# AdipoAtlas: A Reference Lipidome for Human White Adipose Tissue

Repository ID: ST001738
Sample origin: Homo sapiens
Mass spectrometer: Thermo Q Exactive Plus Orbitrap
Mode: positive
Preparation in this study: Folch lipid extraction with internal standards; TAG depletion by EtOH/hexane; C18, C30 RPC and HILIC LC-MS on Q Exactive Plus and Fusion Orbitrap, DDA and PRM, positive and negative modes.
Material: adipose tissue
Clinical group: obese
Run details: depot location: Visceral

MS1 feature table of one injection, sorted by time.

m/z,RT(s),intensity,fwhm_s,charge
146.980,1627,2.4e6,10,-
102.092,1628,3.6e6,26,-
164.013,1628,8.9e5,12,-
220.935,1628,8.4e5,133,-
177.055,1631,3.4e6,8,-
121.123,1631,1.8e6,8,-
146.980,1632,2.5e6,9,-
164.013,1632,1.1e6,11,-
159.011,1633,3.3e6,53,-
171.138,1633,6.1e5,118,1
145.017,1634,1.1e6,76,-
160.023,1634,9.8e5,8,-
563.465,1634,5.0e5,86,-
159.030,1634,1.5e6,7,-
214.095,1635,1.8e6,14,-
158.964,1635,1.2e6,17,-
216.923,1637,1.2e6,33,-
324.207,1638,6.5e5,599,-
214.095,1639,1.9e6,4,1
160.023,1639,1.0e6,3,-
223.096,1640,1.8e6,13,-
121.123,1640,1.9e6,6,-
102.092,1641,3.7e6,15,-
591.496,1641,8.9e5,106,-
577.480,1641,5.6e5,109,-
146.980,1642,2.5e6,5,-
200.074,1642,6.9e5,409,-
144.982,1643,5.3e6,57,-
223.096,1643,1.9e6,8,-
159.030,1643,1.4e6,21,-
160.023,1643,9.8e5,15,-
177.055,1643,3.4e6,10,-
215.089,1643,1.9e6,22,-
158.964,1644,1.2e6,3,-
362.926,1646,1.1e6,156,-
164.013,1646,9.9e5,6,-
430.914,1647,1.1e6,157,-
498.901,1647,6.7e5,157,-
226.951,1647,5.3e6,17,-
158.964,1647,1.2e6,4,-
146.980,1648,3.8e6,6,-
214.095,1648,1.4e6,11,-
102.128,1648,8.4e5,27,-
103.956,1649,1.9e6,4,-
170.066,1649,1.4e6,5,1
424.897,1649,8.3e5,9,-
356.909,1649,7.2e5,12,-
492.884,1649,5.4e5,11,-
272.944,1649,5.3e5,37,1
214.085,1649,2.0e6,5,-
105.954,1649,1.1e6,3,-
252.046,1650,1.8e6,8,1
189.097,1650,1.6e6,7,1
152.947,1650,9.0e5,18,-
164.921,1650,6.9e5,10,-
194.118,1650,6.1e5,8,1
288.922,1650,2.0e6,40,-
220.935,1650,1.5e6,13,-
113.108,1650,6.0e5,10,-
125.986,1651,4.9e6,4,-
214.085,1651,1.8e6,15,-
166.011,1651,4.0e6,2,-
418.880,1651,8.1e5,4,-
215.095,1651,5.8e5,5,-
121.966,1652,4.9e6,2,-
214.095,1652,1.7e6,6,-
350.892,1652,1.5e6,6,1
480.850,1652,6.6e5,6,-
205.075,1653,5.5e6,8,1
171.186,1653,5.8e5,5,-
143.997,1654,2.0e6,4,-
131.962,1654,1.8e6,3,-
282.905,1654,1.4e6,11,-
223.085,1654,1.3e6,8,1
114.092,1654,1.3e6,23,-
542.821,1654,5.3e5,8,-
163.028,1655,4.5e6,10,1
412.863,1655,7.8e5,8,-
300.916,1655,5.9e5,12,-
292.986,1655,8.0e5,9,-
274.975,1656,1.0e6,9,-
187.047,1656,8.5e5,9,1
183.044,1656,6.2e5,9,-
146.021,1656,5.0e5,7,-
474.833,1656,9.7e5,8,-
344.875,1656,8.5e5,9,-
143.997,1657,2.9e6,10,-
144.979,1657,2.4e6,3,-
204.054,1657,1.8e6,9,-
246.101,1657,1.1e6,6,-
227.070,1657,9.3e5,5,-
316.002,1657,8.1e5,7,1
185.023,1657,7.8e5,8,-
232.928,1658,1.1e6,11,-
362.886,1658,7.9e5,9,-
273.955,1658,7.2e5,10,-
235.913,1658,6.2e5,14,-
141.000,1658,4.5e6,16,-
214.918,1658,2.1e6,10,-
255.944,1658,1.5e6,11,-
214.085,1658,1.3e6,7,-
214.095,1659,1.3e6,9,-
233.915,1659,7.5e5,13,-
167.015,1659,7.5e5,12,-
266.961,1660,7.5e5,10,-
140.997,1660,6.6e5,2,-
246.876,1660,6.0e5,10,-
131.962,1660,3.9e6,4,1
224.128,1660,1.8e6,8,1
145.979,1661,3.1e6,9,-
252.909,1661,2.0e6,12,-
165.017,1661,1.7e6,10,-
244.879,1661,1.6e6,12,-
145.017,1661,3.8e6,4,-
151.950,1661,1.1e6,9,1
145.215,1661,5.0e5,21,-
147.977,1662,1.6e6,7,-
210.010,1662,5.4e5,9,-
149.953,1662,1.8e6,6,-
268.960,1662,6.6e5,11,-
242.881,1663,1.6e6,15,1
224.128,1663,1.6e6,10,-
226.913,1663,1.5e6,11,-
190.979,1663,1.1e6,10,-
224.914,1663,2.1e6,10,-
153.948,1663,7.7e5,10,-
144.749,1663,5.9e5,22,-
131.962,1664,4.0e6,5,-
118.065,1664,2.3e6,33,-
145.979,1664,3.2e6,4,-
254.908,1664,1.9e6,11,-
150.951,1664,6.8e5,15,-
101.080,1664,5.9e5,4,-
189.980,1665,1.1e6,19,-
192.976,1665,6.0e5,14,1
278.911,1665,5.5e5,21,-
133.960,1666,1.6e6,3,-
214.095,1667,9.4e5,9,-
191.978,1668,6.7e5,23,-
100.076,1668,5.1e6,3,-
214.084,1668,1.1e6,16,-
148.953,1668,1.1e6,17,-
145.017,1668,9.3e5,5,-
214.085,1669,1.2e6,3,-
145.980,1670,2.0e6,3,-
102.092,1671,2.4e6,16,-
133.960,1672,1.1e6,12,-
131.962,1672,2.3e6,5,-
145.980,1672,1.9e6,3,-
214.095,1672,8.6e5,17,-
146.983,1675,9.2e5,7,-
131.962,1677,1.8e6,10,-
118.065,1681,2.3e6,6,-
214.085,1681,8.6e5,12,-
146.977,1683,5.3e5,9,-
164.013,1684,2.2e6,4,-
125.986,1685,3.1e6,7,-
102.092,1685,2.5e6,9,-
123.965,1687,3.8e6,8,-
164.013,1688,1.5e6,4,-
131.962,1688,1.0e6,7,1
144.979,1688,8.9e5,11,-
164.013,1689,1.6e6,12,-
144.980,1689,8.1e5,3,-
216.085,1690,5.4e6,22,-
214.084,1690,7.2e5,9,-
102.092,1691,1.9e6,5,-
125.986,1692,2.5e6,3,-
114.092,1693,8.6e5,15,-
123.965,1695,2.8e6,8,-
118.065,1695,2.2e6,10,-
131.962,1695,7.3e5,7,-
215.089,1695,7.3e5,10,-
121.966,1696,5.2e6,2,-
125.986,1696,2.3e6,7,-
114.092,1698,7.5e5,2,-
164.921,1698,6.3e5,20,-
144.985,1698,5.1e5,6,-
214.084,1701,6.8e5,9,-
164.921,1703,6.1e5,6,-
100.076,1703,5.5e6,9,-
118.065,1704,2.2e6,7,-
214.084,1705,7.7e5,6,-
101.080,1706,5.4e5,29,-
123.965,1706,1.9e6,6,-
114.092,1706,7.6e5,10,-
212.074,1707,1.3e6,7,-
125.986,1708,1.9e6,5,-
147.984,1709,1.1e6,3,-
118.065,1710,2.3e6,3,-
214.085,1710,6.9e5,11,-
100.076,1710,5.4e6,4,-
105.954,1710,2.8e6,6,-
167.013,1711,1.2e6,54,-
164.013,1711,6.4e5,6,-
100.076,1712,5.7e6,4,-
118.065,1712,2.1e6,3,-
214.095,1715,8.7e5,64,-
105.954,1715,2.5e6,11,-
123.965,1715,1.5e6,10,-
